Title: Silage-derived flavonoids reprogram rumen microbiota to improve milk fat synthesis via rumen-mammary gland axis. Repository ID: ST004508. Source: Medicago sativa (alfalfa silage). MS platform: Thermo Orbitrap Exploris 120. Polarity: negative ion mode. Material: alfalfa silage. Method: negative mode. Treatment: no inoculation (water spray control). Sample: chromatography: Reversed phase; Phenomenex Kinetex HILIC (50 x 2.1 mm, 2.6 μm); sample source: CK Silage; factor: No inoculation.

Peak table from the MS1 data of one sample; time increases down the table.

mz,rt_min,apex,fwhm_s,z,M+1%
870.1650,3.30,1.1e6,3,-,-
237.0759,3.30,1.0e6,5,-,-
661.2492,3.30,7.1e6,5,1,42
495.7027,3.30,1.5e6,4,2,79
640.3012,3.30,1.2e6,5,2,62
463.1813,3.30,1.2e6,3,-,-
395.1692,3.30,1.1e6,5,-,-
303.2165,3.30,1.0e6,6,-,-
585.1811,3.30,9.7e5,3,-,-
247.1540,3.31,3.0e6,3,-,-
125.0966,3.31,2.9e6,3,-,-
550.2511,3.31,1.5e6,3,2,59
346.0744,3.31,1.2e6,3,-,-
303.1349,3.31,1.0e6,3,-,-
463.3263,3.31,9.4e5,2,-,-
519.2047,3.31,9.3e5,2,-,-
990.3969,3.31,5.4e6,3,1,53
399.0920,3.31,2.6e6,3,-,-
268.0579,3.31,1.9e6,4,-,-
138.0191,3.31,1.7e6,3,-,-
587.3418,3.31,1.4e6,3,-,-
307.0920,3.31,1.1e6,11,-,-
265.1059,3.31,1.1e6,4,-,-
299.0185,3.31,1.0e6,3,-,-
354.1920,3.31,1.0e6,3,-,-
494.6946,3.31,9.9e5,3,-,-
357.0741,3.31,9.2e5,4,-,-
943.1749,3.32,5.8e6,6,1,45
255.1129,3.32,3.7e6,3,-,-
486.2272,3.32,3.1e6,3,2,45
662.3132,3.32,2.5e6,4,2,53
959.2072,3.32,1.5e6,5,1,55
297.1120,3.32,1.2e6,2,-,-
647.1596,3.32,1.2e6,3,-,-
179.0706,3.32,1.1e6,4,-,-
306.1181,3.32,1.1e6,3,-,-
403.2323,3.32,9.7e5,6,-,-
209.0811,3.33,6.2e6,3,-,-
287.1852,3.33,3.9e6,7,-,-
433.1855,3.33,3.0e6,3,1,29
491.1754,3.33,2.2e6,4,-,-
376.0784,3.33,2.0e6,3,2,46
313.1645,3.33,1.0e6,16,-,-
367.1018,3.33,1.7e6,4,-,-
251.0915,3.33,1.4e6,3,-,-
574.2591,3.33,1.3e6,3,2,58
225.1486,3.33,1.3e6,3,-,-
635.1961,3.33,1.2e6,3,-,-
406.0887,3.33,1.0e6,3,-,-
477.2210,3.33,9.7e5,2,-,-
567.2100,3.33,9.4e5,3,-,-
625.2950,3.34,6.0e6,3,2,55
229.1072,3.34,2.9e6,4,-,-
628.2642,3.34,2.0e6,3,1,37
501.2320,3.34,1.8e6,3,-,-
113.0603,3.34,1.7e6,5,-,-
269.1387,3.34,1.2e6,5,-,-
524.2531,3.34,1.2e6,7,2,59
141.0160,3.34,1.1e6,14,-,-
535.1800,3.34,1.0e6,1,-,-
505.1905,3.34,1.0e6,3,-,-
807.2838,3.34,1.0e6,6,-,-
465.1962,3.34,6.3e6,3,1,24
225.0430,3.34,3.9e6,11,-,-
377.0863,3.34,3.9e6,3,-,-
507.1280,3.34,3.4e6,3,1,28
687.4300,3.34,2.0e6,6,1,40
207.0654,3.34,1.8e6,3,-,-
577.1548,3.34,1.8e6,3,-,-
283.1175,3.34,1.7e6,4,-,-
597.7832,3.34,1.2e6,8,-,-
147.0445,3.34,1.0e6,3,-,-
654.2957,3.34,9.2e5,4,2,101
567.2710,3.35,6.2e6,3,2,46
566.2637,3.35,5.5e6,3,2,58
687.2474,3.35,1.6e6,4,1,54
579.1847,3.35,1.4e6,2,-,-
525.1125,3.35,1.2e6,6,2,59
220.0969,3.35,1.1e6,2,-,-
623.2699,3.35,1.1e6,3,-,-
263.0300,3.35,1.1e6,2,-,-
99.0083,3.35,9.5e5,13,-,-
200.1284,3.36,1.8e6,6,-,-
381.1851,3.36,1.7e6,9,-,-
637.1759,3.36,1.7e6,4,-,-
639.3280,3.36,1.6e6,2,2,59
575.2679,3.36,1.3e6,3,-,-
317.1130,3.36,1.1e6,4,-,-
448.2107,3.36,1.1e6,2,-,-
421.0759,3.36,9.9e5,8,-,-
493.2349,3.36,3.0e6,3,2,55
597.2816,3.36,2.2e6,6,1,29
181.0135,3.36,2.1e6,4,-,-
494.2420,3.36,2.0e6,3,2,51
355.1172,3.36,1.6e6,3,-,-
219.1382,3.36,1.5e6,3,-,-
950.3386,3.36,1.3e6,2,2,98
1023.3507,3.36,1.3e6,2,2,105
333.1908,3.36,1.2e6,4,-,-
420.1679,3.36,1.2e6,5,-,-
153.0914,3.36,1.0e6,2,-,-
457.2061,3.36,9.5e5,3,-,-
634.2306,3.37,4.1e6,3,1,39
320.0996,3.37,2.7e6,4,2,38
638.3212,3.37,1.9e6,2,2,61
443.1362,3.37,1.8e6,8,-,-
735.6812,3.37,1.4e6,2,-,-
285.1808,3.37,1.4e6,6,-,-
325.1282,3.37,1.3e6,4,-,-
387.2008,3.37,1.2e6,4,-,-
553.1173,3.37,9.7e5,3,-,-
309.1330,3.37,9.1e5,4,-,-
533.0920,3.38,6.8e6,3,1,25
406.2067,3.38,6.3e6,7,1,19
428.0838,3.38,5.7e6,5,2,59
379.1876,3.38,5.3e6,9,-,-
298.6231,3.38,5.1e6,3,2,34
850.8887,3.38,4.2e6,3,2,117
596.2738,3.38,4.1e6,3,2,76
935.3345,3.38,3.5e6,3,2,89
445.1853,3.38,3.2e6,3,1,26
675.2836,3.38,2.5e6,4,2,71
425.1105,3.38,2.5e6,4,-,-
723.3673,3.38,2.5e6,3,2,90
274.1730,3.38,2.1e6,7,-,-
171.0655,3.38,1.9e6,4,-,-
1088.5196,3.38,1.6e6,2,2,92
375.1657,3.38,1.6e6,4,-,-
818.3068,3.38,1.2e6,1,-,-
373.0550,3.38,1.2e6,3,-,-
464.0944,3.38,6.0e6,5,2,50
255.0652,3.38,5.7e6,3,1,16
569.2467,3.38,4.8e6,3,2,69
581.2685,3.38,3.4e6,3,2,55
489.1022,3.38,2.7e6,3,1,27
256.1180,3.38,2.6e6,3,-,-
287.0550,3.38,2.0e6,3,-,-
269.0588,3.38,1.7e6,3,-,-
965.3420,3.38,1.5e6,3,2,98
343.1387,3.38,1.1e6,3,-,-
359.2786,3.38,1.0e6,3,-,-
173.0813,3.38,9.9e5,4,-,-
510.1072,3.38,9.6e5,7,-,-
783.1384,3.38,9.4e5,5,-,-
309.1462,3.38,9.3e5,5,-,-
283.0601,3.39,7.6e6,4,1,19
331.1750,3.39,6.1e6,4,1,17
231.1229,3.39,3.2e6,3,-,-
647.3081,3.39,2.8e6,4,2,74
391.0656,3.39,2.4e6,6,2,48
544.2511,3.39,1.9e6,3,2,72
297.1695,3.39,1.6e6,14,-,-
1015.4894,3.39,1.5e6,2,2,144
137.0601,3.39,1.2e6,2,-,-
679.2937,3.39,1.0e6,3,-,-
1030.4954,3.39,6.7e6,2,2,98
767.1438,3.39,5.6e6,5,1,40
857.1753,3.39,3.5e6,4,1,39
353.1014,3.39,2.2e6,3,-,-
777.8609,3.39,2.2e6,2,2,83
862.3050,3.39,2.1e6,2,2,79
1111.5391,3.39,2.0e6,2,2,133
285.1329,3.39,1.9e6,7,-,-
385.1284,3.39,1.4e6,2,-,-
927.4573,3.39,1.2e6,2,-,-
384.5728,3.39,1.1e6,5,-,-
399.1309,3.39,9.9e5,5,-,-
324.1440,3.39,9.8e5,6,-,-
653.3117,3.39,9.5e5,2,-,-
957.9681,3.40,3.9e6,3,2,167
604.2895,3.40,2.2e6,4,2,53
286.1646,3.40,2.0e6,3,-,-
405.1751,3.40,1.8e6,6,-,-
1106.5431,3.40,1.7e6,4,-,-
943.3490,3.40,1.4e6,4,2,108
892.3160,3.40,1.4e6,2,2,109
461.0497,3.40,1.3e6,4,-,-
942.4664,3.40,1.3e6,3,2,90
594.1450,3.40,1.2e6,4,-,-
678.2869,3.40,1.0e6,1,-,-
578.2625,3.40,9.8e5,2,-,-
1038.5103,3.41,3.8e6,3,2,107
1096.5346,3.41,2.2e6,2,2,147
496.2185,3.41,2.0e6,3,1,52
423.1675,3.41,1.9e6,4,-,-
928.3447,3.41,1.9e6,2,2,105
605.2583,3.41,1.6e6,2,-,-
958.3544,3.41,1.6e6,3,1,63
343.1880,3.41,1.5e6,6,-,-
1120.0568,3.41,1.3e6,3,2,145
1008.4998,3.41,1.1e6,2,2,119
965.4811,3.41,1.1e6,5,2,95
769.3625,3.41,9.2e5,9,-,-
1023.5056,3.41,5.4e6,2,2,100
1119.5558,3.41,3.3e6,3,1,55
1105.0498,3.41,3.0e6,2,1,44
347.2432,3.41,2.2e6,8,-,-
659.2690,3.41,2.2e6,5,1,47
619.2948,3.41,1.4e6,4,-,-
1059.5349,3.41,1.2e6,2,-,-
211.0603,3.41,1.2e6,3,-,-
973.3598,3.41,1.1e6,2,2,68
331.0924,3.42,4.9e6,4,-,-
1090.0463,3.42,3.9e6,2,2,148
386.1597,3.42,3.5e6,3,-,-
375.0706,3.42,2.9e6,4,-,-
612.2956,3.42,2.8e6,2,2,98
562.2573,3.42,2.6e6,4,2,47
577.2629,3.42,1.9e6,4,2,62
685.3238,3.42,1.7e6,1,-,-
303.1800,3.42,1.5e6,8,-,-
252.0867,3.42,1.4e6,9,-,-
495.1142,3.42,1.3e6,2,-,-
462.2155,3.42,1.1e6,5,-,-
671.2995,3.42,1.1e6,2,-,-
648.2847,3.42,1.1e6,2,2,88
636.2582,3.42,1.1e6,1,-,-
480.2354,3.42,9.9e5,2,-,-
580.2802,3.42,9.4e5,3,-,-
631.1070,3.42,5.3e6,2,1,36
535.2534,3.42,5.1e6,2,-,-
678.3339,3.42,4.8e6,2,2,86
213.1124,3.42,4.0e6,4,-,-
122.0323,3.42,3.9e6,3,-,-
693.3391,3.42,2.8e6,2,2,66
611.3415,3.42,2.7e6,3,1,32
741.2012,3.42,2.5e6,7,1,31
583.1758,3.42,1.9e6,2,-,-
461.1803,3.42,1.8e6,2,-,-
597.1805,3.42,1.7e6,4,-,-
736.3131,3.42,1.7e6,3,2,77
612.2684,3.42,1.5e6,3,-,-
661.2834,3.42,1.5e6,3,-,-
230.1469,3.42,1.5e6,3,-,-
743.2151,3.42,1.4e6,6,-,-
958.8556,3.42,1.3e6,4,-,-
395.0064,3.42,1.3e6,3,-,-
403.1018,3.42,1.3e6,3,-,-
330.1182,3.42,1.2e6,2,-,-
647.1018,3.42,1.2e6,3,-,-
656.8060,3.42,1.2e6,2,-,-
325.1645,3.42,1.2e6,4,-,-
406.2339,3.42,1.1e6,3,-,-
71.0135,3.42,1.1e6,4,-,-
389.1331,3.42,1.1e6,4,-,-
567.3143,3.42,1.1e6,2,-,-
313.1283,3.42,1.1e6,3,-,-
599.1741,3.42,1.1e6,2,-,-
702.2979,3.42,1.0e6,1,-,-
458.1411,3.42,9.9e5,8,-,-
541.2999,3.42,9.8e5,2,-,-
313.0342,3.43,6.3e6,3,1,26
300.0236,3.43,4.3e6,5,-,-
629.0914,3.43,2.1e6,2,-,-
367.0473,3.43,1.4e6,2,-,-
605.1390,3.43,1.1e6,2,-,-
671.1962,3.43,1.0e6,3,-,-
207.1019,3.43,9.8e5,2,-,-
519.2066,3.43,9.8e5,4,-,-
613.3557,3.43,9.2e5,3,-,-
569.0912,3.43,9.2e5,2,-,-
619.7974,3.43,9.1e5,2,-,-
199.0967,3.43,5.7e6,5,-,-
401.1467,3.43,4.1e6,4,1,17
387.1642,3.43,2.5e6,4,-,-
408.2216,3.43,1.8e6,4,-,-
303.0987,3.43,1.6e6,2,-,-
1032.0228,3.43,1.6e6,3,-,-
381.2031,3.43,1.5e6,5,-,-
913.4769,3.43,1.4e6,3,1,58
552.1134,3.43,1.0e6,3,-,-
409.1155,3.44,4.5e6,4,1,19
486.2454,3.44,4.3e6,3,2,42
317.1955,3.44,3.0e6,3,-,-
333.6092,3.44,2.1e6,4,-,-
289.2009,3.44,2.1e6,8,-,-
385.1490,3.44,1.9e6,6,-,-
711.1906,3.44,1.6e6,4,-,-
950.4780,3.44,1.6e6,2,2,84
467.0604,3.44,1.5e6,3,-,-
850.3904,3.44,1.5e6,1,-,-
492.2274,3.44,1.4e6,4,2,79
473.1651,3.44,1.3e6,5,-,-
234.1126,3.44,1.2e6,3,-,-
770.3661,3.44,1.2e6,4,-,-
517.1167,3.44,1.1e6,5,-,-
359.1689,3.44,9.5e5,5,-,-
242.1105,3.44,9.4e5,3,-,-
588.2769,3.45,6.1e6,4,2,74
617.0915,3.45,3.1e6,3,1,33
415.1594,3.45,2.9e6,5,1,25
1016.5162,3.45,2.5e6,3,2,115
569.1634,3.45,2.1e6,2,1,34
443.2273,3.45,2.1e6,8,-,-
306.1366,3.45,1.8e6,6,-,-
414.2114,3.45,1.8e6,6,-,-
371.1697,3.45,1.7e6,5,-,-
605.3056,3.45,1.5e6,3,-,-
183.1019,3.45,6.4e6,3,-,-
667.2586,3.45,4.7e6,4,1,37
567.1738,3.45,3.2e6,4,1,32
943.9889,3.45,2.9e6,2,-,-
618.2356,3.45,1.7e6,3,1,48
573.2730,3.45,1.6e6,2,2,52
417.2844,3.45,1.5e6,4,-,-
647.2684,3.45,1.4e6,5,-,-
459.1493,3.45,1.3e6,3,-,-
555.0756,3.45,1.1e6,2,-,-
364.0296,3.45,1.1e6,3,-,-
645.2532,3.46,3.6e6,3,1,37
974.4025,3.46,2.0e6,3,1,69
547.1442,3.46,1.8e6,5,-,-
870.3210,3.46,1.1e6,4,2,86
579.1843,3.46,1.1e6,2,-,-
595.2667,3.46,1.1e6,3,-,-
441.2594,3.46,9.6e5,4,-,-
511.1221,3.46,9.4e5,2,-,-
333.1074,3.47,7.5e6,5,1,15
601.0970,3.47,7.0e6,2,1,29
706.3027,3.47,4.0e6,3,2,75
543.2611,3.47,3.9e6,3,2,54
203.1280,3.47,3.6e6,3,-,-
555.1853,3.47,3.3e6,2,-,-
404.1925,3.47,2.3e6,3,-,-
258.0915,3.47,2.0e6,4,-,-
599.0811,3.47,1.5e6,3,-,-
487.7049,3.47,1.3e6,2,-,-
341.1702,3.47,1.2e6,4,-,-
603.2819,3.47,9.8e5,1,-,-
531.1837,3.47,9.4e5,2,-,-
553.1699,3.47,4.2e6,2,1,36
614.2648,3.47,3.7e6,2,2,61
405.2005,3.47,2.4e6,4,2,46
522.1019,3.47,2.4e6,3,-,-
536.1184,3.47,2.3e6,3,-,-
406.0707,3.47,2.0e6,4,2,33
661.2492,3.47,1.2e6,5,-,-
489.2287,3.47,1.2e6,3,-,-
355.0728,3.47,1.0e6,2,-,-
639.2634,3.47,9.9e5,3,-,-
539.0814,3.48,6.3e6,3,1,34
569.0705,3.48,5.5e6,2,1,34
348.0344,3.48,5.4e6,3,1,14
631.2728,3.48,4.7e6,4,1,41
392.0734,3.48,4.7e6,4,2,48
599.1955,3.48,3.7e6,4,1,31
711.1544,3.48,3.7e6,3,1,32
412.2086,3.48,3.4e6,3,2,56
655.2874,3.48,3.1e6,2,2,58
575.1283,3.48,2.3e6,3,1,41
419.1983,3.48,2.2e6,3,2,42
402.9745,3.48,2.0e6,3,-,-
445.0218,3.48,2.0e6,2,-,-
389.0500,3.48,1.9e6,3,-,-
585.0656,3.48,1.8e6,3,-,-
997.2000,3.48,1.8e6,2,-,-
133.0295,3.48,1.5e6,3,-,-
713.1716,3.48,1.2e6,3,-,-
523.0856,3.48,1.2e6,2,-,-
627.2428,3.48,1.1e6,2,-,-
447.1937,3.48,1.0e6,11,-,-
284.0313,3.48,9.7e5,2,-,-
525.1383,3.48,7.0e6,3,1,33
811.1853,3.48,6.0e6,2,1,44
627.1370,3.48,5.3e6,2,1,34
685.2115,3.48,3.8e6,3,1,34
529.1698,3.48,3.5e6,3,1,36
470.2324,3.48,2.2e6,3,-,-
375.0342,3.48,2.0e6,3,-,-
550.2513,3.48,1.5e6,3,-,-
561.1140,3.48,1.5e6,3,-,-
502.1113,3.48,1.4e6,3,-,-
597.2822,3.48,1.3e6,1,-,-
1023.5224,3.48,1.3e6,2,2,133
589.2616,3.48,1.3e6,1,-,-
435.0917,3.48,1.3e6,3,-,-
376.0965,3.48,9.8e5,2,-,-
177.0550,3.49,2.7e6,3,-,-
483.1988,3.49,2.3e6,3,-,-
1096.5365,3.49,2.3e6,2,2,93
694.3015,3.49,2.2e6,2,2,77
321.0162,3.49,1.4e6,3,-,-
587.2471,3.49,1.3e6,3,-,-
207.0654,3.50,7.8e6,3,1,15
283.0237,3.50,6.9e6,4,-,-
507.2430,3.50,5.9e6,2,-,-
544.2493,3.50,3.8e6,3,2,84
629.7805,3.50,1.3e6,3,-,-
477.2218,3.50,1.2e6,4,-,-
399.1285,3.50,9.8e5,4,-,-
449.0731,3.50,9.7e5,3,-,-
1089.5059,3.50,7.1e6,3,1,63
785.1554,3.50,6.8e6,5,1,43
786.2300,3.50,5.5e6,4,1,29
631.1070,3.50,3.8e6,4,1,34
1104.0637,3.50,3.3e6,2,2,132
197.1175,3.50,3.0e6,4,-,-
331.1744,3.50,2.9e6,2,-,-
447.2218,3.50,2.6e6,3,-,-
451.0684,3.50,2.1e6,4,-,-
